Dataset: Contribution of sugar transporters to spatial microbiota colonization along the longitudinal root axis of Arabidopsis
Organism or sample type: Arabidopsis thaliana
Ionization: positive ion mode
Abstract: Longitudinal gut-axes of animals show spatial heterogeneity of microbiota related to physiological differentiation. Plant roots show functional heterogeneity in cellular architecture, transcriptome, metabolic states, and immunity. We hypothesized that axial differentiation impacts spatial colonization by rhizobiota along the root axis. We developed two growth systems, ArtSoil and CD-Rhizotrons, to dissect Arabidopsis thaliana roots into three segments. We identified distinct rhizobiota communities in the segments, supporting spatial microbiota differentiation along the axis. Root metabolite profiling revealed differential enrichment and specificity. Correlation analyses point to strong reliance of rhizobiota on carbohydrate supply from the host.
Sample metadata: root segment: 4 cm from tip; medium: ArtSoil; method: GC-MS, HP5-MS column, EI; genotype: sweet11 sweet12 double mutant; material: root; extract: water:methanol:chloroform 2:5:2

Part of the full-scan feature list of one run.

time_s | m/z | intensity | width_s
308 | 176.1 | 1.1e5 | 1
308 | 146.1 | 7.0e4 | 1
309 | 151.0 | 7.3e5 | 1
309 | 147.1 | 4.4e5 | 2
309 | 110.0 | 1.0e5 | 1
309 | 66.0 | 8.5e4 | 1
309 | 135.0 | 5.7e4 | 1
309 | 162.0 | 4.4e4 | 1
309 | 94.5 | 4.0e4 | 1
309 | 137.0 | 4.0e4 | 1
309 | 138.0 | 4.0e4 | 1
309 | 133.0 | 3.6e4 | 1
309 | 88.0 | 2.6e4 | 2
309 | 81.0 | 1.8e4 | 2
309 | 120.9 | 1.5e4 | 1
309 | 258.0 | 1.7e5 | 1
309 | 204.1 | 1.5e5 | 1
309 | 131.0 | 1.2e5 | 1
309 | 192.0 | 5.5e4 | 1
309 | 166.0 | 4.1e4 | 1
309 | 208.0 | 3.2e4 | 1
309 | 155.0 | 2.6e4 | 1
309 | 171.1 | 4.9e5 | 1
309 | 186.1 | 3.3e4 | 1
309 | 64.0 | 1.7e4 | 1
316 | 191.0 | 1.5e4 | 1
319 | 159.1 | 1.5e4 | 1
320 | 184.0 | 5.9e5 | 1
320 | 134.0 | 4.3e5 | 1
320 | 77.0 | 4.3e5 | 2
320 | 214.0 | 3.1e5 | 1
320 | 229.1 | 1.2e5 | 1
320 | 103.1 | 9.7e4 | 1
320 | 143.0 | 7.3e4 | 1
320 | 140.0 | 5.6e4 | 1
320 | 120.0 | 4.2e4 | 1
320 | 118.0 | 2.4e4 | 2
320 | 91.0 | 2.0e4 | 1
320 | 90.0 | 1.8e4 | 1
320 | 63.0 | 1.8e4 | 2
322 | 73.1 | 3.4e5 | 2
322 | 200.1 | 2.9e5 | 1
322 | 108.0 | 3.7e4 | 1
322 | 89.0 | 3.5e4 | 1
322 | 199.0 | 2.8e4 | 2
322 | 88.0 | 2.4e4 | 2
322 | 80.0 | 2.2e4 | 1
322 | 81.0 | 1.5e4 | 1
323 | 103.0 | 3.2e4 | 1
323 | 66.0 | 2.1e4 | 2
323 | 191.1 | 4.6e4 | 1
324 | 281.0 | 1.5e5 | 1
324 | 133.0 | 2.5e4 | 2
324 | 207.0 | 2.4e4 | 2
325 | 221.1 | 3.6e5 | 1
325 | 263.1 | 9.2e4 | 1
325 | 205.0 | 3.4e4 | 1
325 | 175.0 | 2.4e4 | 1
325 | 262.1 | 2.2e4 | 1
325 | 189.0 | 1.6e4 | 1
334 | 113.0 | 3.3e4 | 1
338 | 281.0 | 9.5e4 | 1
349 | 102.1 | 3.8e4 | 3
350 | 148.0 | 4.9e4 | 2
350 | 149.1 | 2.6e4 | 2
350 | 132.1 | 1.9e4 | 1
352 | 131.1 | 5.6e4 | 2
356 | 152.0 | 2.2e5 | 1
356 | 166.0 | 3.2e4 | 1
356 | 167.0 | 2.6e4 | 1
358 | 207.0 | 8.7e5 | 1
358 | 73.1 | 3.0e5 | 2
358 | 191.0 | 4.7e4 | 1
358 | 279.1 | 3.1e4 | 1
358 | 193.0 | 1.8e4 | 1
358 | 247.0 | 1.7e4 | 1
358 | 189.0 | 1.6e4 | 1
358 | 295.1 | 2.6e5 | 1
368 | 151.0 | 1.7e4 | 1
370 | 207.0 | 7.8e5 | 1
370 | 73.1 | 3.1e5 | 2
370 | 295.1 | 2.3e5 | 1
370 | 191.0 | 4.2e4 | 1
370 | 279.1 | 2.6e4 | 1
370 | 199.0 | 6.2e4 | 1
370 | 110.0 | 1.9e4 | 2
373 | 190.1 | 5.3e4 | 1
373 | 66.0 | 1.9e4 | 2
373 | 147.0 | 3.0e5 | 2
373 | 117.1 | 1.7e5 | 1
373 | 191.1 | 5.3e4 | 1
373 | 219.1 | 1.9e4 | 1
373 | 133.0 | 1.5e4 | 1
379 | 173.1 | 3.1e4 | 1
382 | 177.1 | 2.3e4 | 1
382 | 149.0 | 2.1e4 | 2
382 | 205.1 | 2.1e4 | 1
382 | 66.0 | 1.8e4 | 2
397 | 201.1 | 4.7e4 | 1
397 | 83.1 | 1.5e4 | 2
400 | 244.0 | 2.1e4 | 1
401 | 187.1 | 1.9e4 | 1
401 | 103.0 | 1.5e4 | 2
401 | 116.1 | 1.4e5 | 1
411 | 240.0 | 4.2e4 | 1
411 | 225.0 | 4.1e4 | 1
411 | 155.0 | 3.5e4 | 1
411 | 332.1 | 2.5e4 | 1
411 | 278.1 | 2.1e4 | 1
411 | 221.1 | 2.1e4 | 1
411 | 105.0 | 1.6e4 | 1
411 | 110.0 | 1.6e4 | 2
412 | 102.1 | 2.3e4 | 1
412 | 169.1 | 4.1e4 | 1
412 | 154.1 | 3.6e4 | 1
412 | 97.1 | 3.5e4 | 1
412 | 83.1 | 3.4e4 | 1
412 | 87.1 | 1.7e4 | 2
412 | 139.1 | 1.5e4 | 1
415 | 281.0 | 1.9e4 | 1
416 | 169.1 | 3.7e4 | 1
416 | 83.1 | 3.6e4 | 1
416 | 154.1 | 3.6e4 | 1
416 | 97.1 | 3.3e4 | 1
416 | 87.1 | 1.7e4 | 2
416 | 139.1 | 1.5e4 | 2
419 | 84.1 | 6.8e4 | 2
419 | 265.1 | 5.1e4 | 2
419 | 226.1 | 4.0e4 | 2
419 | 183.1 | 3.4e4 | 2
419 | 211.1 | 1.9e4 | 1
419 | 142.1 | 1.9e4 | 2
420 | 147.1 | 2.3e5 | 2
420 | 73.1 | 1.5e5 | 2
420 | 190.1 | 1.6e4 | 1
422 | 225.1 | 1.9e4 | 1
422 | 110.0 | 1.6e4 | 2
424 | 152.0 | 5.9e4 | 2
424 | 167.1 | 2.1e4 | 2
427 | 73.1 | 2.2e6 | 1
427 | 100.0 | 2.4e5 | 2
427 | 103.0 | 1.9e5 | 1
427 | 132.0 | 8.3e4 | 1
427 | 70.0 | 5.5e4 | 2
427 | 130.0 | 4.9e4 | 2
427 | 115.0 | 4.2e4 | 1
427 | 66.0 | 3.3e4 | 2
427 | 118.0 | 3.2e4 | 2
427 | 175.0 | 2.7e4 | 1
427 | 144.0 | 2.3e4 | 1
427 | 61.0 | 2.2e4 | 2
427 | 164.1 | 1.5e4 | 1
428 | 147.1 | 4.0e6 | 1
428 | 133.0 | 1.4e6 | 1
428 | 220.1 | 1.1e6 | 1
428 | 235.1 | 1.1e6 | 1
428 | 146.1 | 5.7e5 | 1
428 | 160.0 | 3.5e5 | 1
428 | 86.0 | 3.0e5 | 1
428 | 72.1 | 2.5e5 | 1
428 | 131.0 | 2.3e5 | 2
428 | 89.0 | 2.2e5 | 1
428 | 205.1 | 1.7e5 | 2
428 | 190.1 | 1.7e5 | 1
428 | 174.0 | 1.2e5 | 1
428 | 117.0 | 8.7e4 | 1
428 | 119.0 | 7.4e4 | 1
428 | 163.0 | 6.9e4 | 1
428 | 116.0 | 2.7e4 | 2
428 | 71.1 | 1.8e4 | 2
428 | 188.0 | 1.7e4 | 1
428 | 158.0 | 1.6e4 | 2
428 | 176.0 | 1.6e4 | 1
429 | 155.0 | 5.8e4 | 2
429 | 267.0 | 5.0e4 | 1
429 | 355.1 | 6.0e4 | 1
432 | 71.1 | 1.6e4 | 2
437 | 355.1 | 1.6e4 | 1
443 | 187.1 | 1.8e4 | 1
451 | 281.0 | 2.4e5 | 1
451 | 147.1 | 2.1e5 | 2
451 | 73.1 | 9.4e4 | 2
451 | 207.0 | 2.7e4 | 2
451 | 369.1 | 9.4e4 | 1
451 | 265.0 | 2.6e4 | 1
451 | 249.0 | 1.7e4 | 1
454 | 241.0 | 6.5e4 | 2
460 | 73.1 | 1.6e5 | 2
461 | 132.1 | 2.4e5 | 1
461 | 89.1 | 3.1e4 | 1
461 | 211.0 | 1.7e4 | 1
475 | 73.1 | 1.6e5 | 1
475 | 184.0 | 1.1e5 | 1
475 | 134.0 | 7.6e4 | 1
475 | 110.0 | 5.9e4 | 1
475 | 228.1 | 2.3e5 | 1
478 | 281.0 | 1.4e5 | 1
478 | 369.1 | 4.6e4 | 1
478 | 207.0 | 1.6e4 | 2
479 | 144.1 | 6.1e4 | 2
479 | 218.1 | 1.5e4 | 1
482 | 169.0 | 1.5e4 | 2
490 | 73.1 | 7.7e4 | 2
490 | 369.1 | 5.6e4 | 1
490 | 207.0 | 2.1e4 | 2
490 | 265.0 | 1.6e4 | 1
490 | 147.1 | 2.1e5 | 2
490 | 281.0 | 1.8e5 | 1
490 | 171.0 | 3.8e4 | 2
490 | 189.1 | 3.1e4 | 1
497 | 73.1 | 7.8e4 | 2
497 | 117.1 | 4.0e4 | 1
497 | 116.1 | 2.0e4 | 1
497 | 131.1 | 4.9e4 | 2
499 | 179.0 | 6.1e4 | 1
499 | 105.0 | 3.3e4 | 1
499 | 135.0 | 3.0e4 | 2
500 | 110.0 | 1.8e4 | 2
507 | 201.1 | 3.6e4 | 1
507 | 117.0 | 2.3e4 | 2
510 | 131.1 | 2.2e4 | 2
511 | 84.1 | 2.5e4 | 1
514 | 174.1 | 1.4e5 | 1
514 | 100.0 | 1.5e4 | 2
519 | 218.1 | 2.6e4 | 1
519 | 147.0 | 3.5e5 | 2
519 | 205.1 | 1.5e5 | 2
519 | 117.0 | 5.8e4 | 2
519 | 134.0 | 5.7e4 | 2
519 | 103.0 | 4.9e4 | 2
519 | 105.0 | 2.0e4 | 1
519 | 163.0 | 1.7e4 | 1
519 | 299.1 | 7.8e6 | 2
519 | 314.1 | 1.7e6 | 1
519 | 73.1 | 1.2e6 | 2
519 | 283.0 | 5.2e5 | 1
519 | 207.0 | 4.2e5 | 2
519 | 133.0 | 3.0e5 | 1
519 | 193.0 | 2.9e5 | 1
519 | 191.0 | 2.3e5 | 2
519 | 211.0 | 2.0e5 | 2
519 | 225.0 | 2.0e5 | 2
519 | 135.0 | 1.1e5 | 1
519 | 131.0 | 8.8e4 | 2
519 | 189.0 | 6.8e4 | 2
519 | 151.0 | 6.6e4 | 2
519 | 227.0 | 6.4e4 | 1
519 | 269.0 | 6.2e4 | 1
519 | 221.1 | 5.8e4 | 1
519 | 115.0 | 4.3e4 | 2
519 | 119.0 | 4.2e4 | 1
519 | 181.0 | 4.2e4 | 2
519 | 177.0 | 3.4e4 | 1
519 | 137.0 | 3.4e4 | 1
519 | 179.0 | 3.1e4 | 2
519 | 121.0 | 2.9e4 | 1
519 | 313.1 | 2.8e4 | 2
519 | 253.0 | 2.7e4 | 2
519 | 267.0 | 2.6e4 | 2
519 | 165.0 | 2.6e4 | 2
519 | 255.0 | 2.1e4 | 1
519 | 132.1 | 1.8e4 | 2
519 | 166.9 | 1.5e4 | 1
527 | 183.0 | 1.5e4 | 1
541 | 174.1 | 3.1e4 | 2
542 | 147.1 | 2.7e5 | 2
542 | 73.1 | 7.0e4 | 2
542 | 247.1 | 3.7e4 | 1
546 | 341.0 | 1.7e5 | 2
546 | 73.1 | 9.0e4 | 2
546 | 429.1 | 8.6e4 | 2
546 | 325.0 | 3.6e4 | 2
546 | 431.1 | 2.6e4 | 2
557 | 189.0 | 1.6e4 | 1
559 | 184.0 | 1.5e4 | 2
562 | 245.1 | 2.1e4 | 1
567 | 221.1 | 2.8e4 | 2
567 | 281.0 | 1.5e4 | 2
570 | 215.1 | 5.3e4 | 1
570 | 132.0 | 1.6e4 | 1
571 | 73.1 | 5.7e4 | 2
571 | 145.1 | 3.7e5 | 1
571 | 115.1 | 3.6e5 | 1
571 | 97.1 | 3.3e5 | 2
571 | 127.1 | 2.0e5 | 2
571 | 129.1 | 1.5e5 | 2
571 | 69.1 | 1.1e5 | 2
571 | 111.1 | 8.0e4 | 1
571 | 109.1 | 7.1e4 | 1
571 | 128.1 | 7.0e4 | 1
571 | 72.1 | 4.4e4 | 2
571 | 71.1 | 4.1e4 | 2
571 | 83.1 | 3.3e4 | 2
571 | 87.1 | 2.9e4 | 2
571 | 201.2 | 2.5e4 | 1
571 | 114.1 | 2.2e4 | 2
571 | 85.1 | 2.2e4 | 1
571 | 84.1 | 2.0e4 | 2
571 | 110.1 | 1.5e4 | 2
576 | 204.1 | 2.8e5 | 2
576 | 218.1 | 1.6e5 | 2
576 | 73.1 | 1.0e5 | 2
576 | 100.1 | 3.5e4 | 1
576 | 188.1 | 2.7e4 | 1
576 | 278.1 | 2.0e4 | 2
579 | 156.1 | 4.9e4 | 1
579 | 221.1 | 1.5e4 | 2
583 | 141.1 | 1.6e4 | 1
589 | 221.1 | 1.7e4 | 2
590 | 201.1 | 2.5e4 | 1
594 | 101.1 | 1.7e4 | 1
594 | 218.1 | 7.4e4 | 2
594 | 219.1 | 7.2e4 | 2
594 | 73.1 | 6.6e4 | 2
594 | 117.1 | 4.2e4 | 1
594 | 291.1 | 2.9e4 | 2
594 | 292.2 | 1.6e4 | 2
599 | 73.1 | 5.8e4 | 2
600 | 221.1 | 7.0e4 | 2
600 | 281.0 | 2.5e4 | 2
600 | 355.1 | 1.5e4 | 2
600 | 267.0 | 1.5e4 | 2
602 | 201.1 | 3.1e4 | 2
613 | 160.1 | 2.5e4 | 2
624 | 218.1 | 2.2e4 | 1
628 | 243.1 | 1.9e4 | 2
647 | 155.1 | 6.8e4 | 2
647 | 73.1 | 3.6e4 | 2
653 | 207.0 | 1.7e4 | 4
654 | 281.0 | 2.8e5 | 2
654 | 327.0 | 1.0e5 | 2
654 | 503.2 | 6.4e4 | 2
654 | 341.0 | 6.2e4 | 2
654 | 399.0 | 3.8e4 | 2
654 | 221.1 | 3.3e4 | 2
654 | 505.2 | 2.4e4 | 2
654 | 325.0 | 1.6e4 | 2
654 | 415.1 | 8.8e4 | 2
655 | 117.0 | 2.0e4 | 2
656 | 147.0 | 3.5e5 | 2
656 | 73.1 | 3.1e5 | 2
656 | 233.1 | 1.6e5 | 2
656 | 245.0 | 8.2e4 | 2
656 | 189.1 | 6.4e4 | 2
656 | 190.1 | 5.5e4 | 2
656 | 133.0 | 4.8e4 | 2
656 | 191.1 | 4.2e4 | 2
656 | 175.0 | 3.6e4 | 2
656 | 335.1 | 3.5e4 | 2
656 | 307.1 | 2.9e4 | 2
656 | 101.0 | 2.7e4 | 2
656 | 265.1 | 2.5e4 | 2
656 | 217.1 | 2.3e4 | 2
656 | 263.1 | 2.0e4 | 2
656 | 171.0 | 1.8e4 | 2
656 | 131.0 | 1.5e4 | 4
662 | 73.1 | 5.2e4 | 2
662 | 117.1 | 3.1e4 | 2
662 | 116.0 | 1.9e4 | 2
667 | 143.0 | 4.2e4 | 2
667 | 139.1 | 2.6e4 | 2
667 | 127.1 | 1.7e4 | 2
667 | 159.1 | 1.3e5 | 2
667 | 73.1 | 8.3e4 | 2
667 | 155.1 | 7.3e4 | 2
667 | 83.1 | 7.1e4 | 2
667 | 97.1 | 6.6e4 | 2
667 | 216.1 | 5.2e4 | 2
667 | 245.1 | 4.3e4 | 2
667 | 215.1 | 4.1e4 | 2
667 | 69.1 | 3.2e4 | 2
667 | 117.0 | 2.9e4 | 2
667 | 231.1 | 2.0e4 | 2
667 | 213.1 | 2.0e4 | 2
667 | 125.1 | 1.8e4 | 2
667 | 111.1 | 1.7e4 | 2
675 | 232.1 | 2.3e5 | 2
675 | 218.1 | 4.5e4 | 2
675 | 100.0 | 3.3e4 | 2
675 | 202.0 | 2.0e4 | 2
675 | 188.1 | 1.8e4 | 2
675 | 73.1 | 1.2e5 | 3
676 | 156.1 | 3.9e5 | 2
676 | 230.1 | 3.2e4 | 2
676 | 258.1 | 4.3e4 | 2
677 | 174.1 | 3.4e4 | 2
677 | 84.0 | 2.9e4 | 2
680 | 174.1 | 5.6e4 | 2
680 | 304.1 | 1.9e4 | 2
683 | 159.1 | 1.8e4 | 2
683 | 173.1 | 5.2e4 | 2
683 | 73.1 | 4.9e4 | 2
683 | 155.1 | 4.0e4 | 2
683 | 97.1 | 3.6e4 | 2
683 | 117.0 | 2.5e4 | 2
683 | 245.1 | 1.8e4 | 2
683 | 229.2 | 1.8e4 | 2
683 | 231.1 | 1.6e4 | 2
683 | 157.1 | 1.6e4 | 2
683 | 83.0 | 1.6e4 | 2
